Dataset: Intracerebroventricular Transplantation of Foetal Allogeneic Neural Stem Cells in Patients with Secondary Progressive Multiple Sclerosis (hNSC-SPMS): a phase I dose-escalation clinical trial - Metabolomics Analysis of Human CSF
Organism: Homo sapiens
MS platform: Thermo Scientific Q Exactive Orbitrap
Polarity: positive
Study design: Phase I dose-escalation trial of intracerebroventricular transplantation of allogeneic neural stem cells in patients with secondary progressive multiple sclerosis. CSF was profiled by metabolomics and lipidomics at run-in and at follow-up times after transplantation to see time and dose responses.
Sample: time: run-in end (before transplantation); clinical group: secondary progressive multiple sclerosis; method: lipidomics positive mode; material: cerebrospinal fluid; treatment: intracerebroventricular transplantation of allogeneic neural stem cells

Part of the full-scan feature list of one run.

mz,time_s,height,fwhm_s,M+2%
448.9991,20,4.7e5,9,-
852.8893,20,4.6e5,6,-
176.0407,20,4.6e5,5,-
468.8326,20,4.6e5,12,-
550.8358,20,4.5e5,7,-
613.0059,20,4.5e5,5,-
854.8861,20,4.5e5,5,-
548.8384,20,4.4e5,7,-
240.0330,20,4.4e5,4,-
437.0496,20,4.4e5,11,-
250.1776,20,4.2e5,19,-
482.8928,20,4.1e5,12,-
630.8411,20,4.1e5,7,-
632.8389,20,4.0e5,11,-
506.9581,20,3.7e5,7,-
714.8416,20,3.5e5,11,-
463.0150,20,3.4e5,6,-
273.0433,20,3.3e5,7,-
344.9022,20,3.2e5,12,-
695.0116,20,3.0e5,4,-
878.9316,20,2.8e5,10,-
268.9982,21,7.7e7,9,1
433.0044,21,2.3e7,6,2
515.0076,21,1.7e7,6,3
351.0014,21,7.9e6,6,2
597.0104,21,7.8e6,6,4
226.9878,21,6.1e6,9,-
679.0133,21,4.2e6,6,5
572.9662,21,4.2e6,6,32
654.9690,21,2.5e6,6,37
761.0163,21,2.2e6,6,-
313.0245,21,1.7e6,7,-
736.9720,21,1.7e6,6,33
596.9275,21,1.5e6,6,27
390.9937,21,1.4e6,7,-
843.0193,21,1.2e6,5,-
530.9816,21,1.2e6,6,-
678.9304,21,1.1e6,6,-
490.8801,21,1.1e6,7,-
572.8829,21,1.1e6,6,-
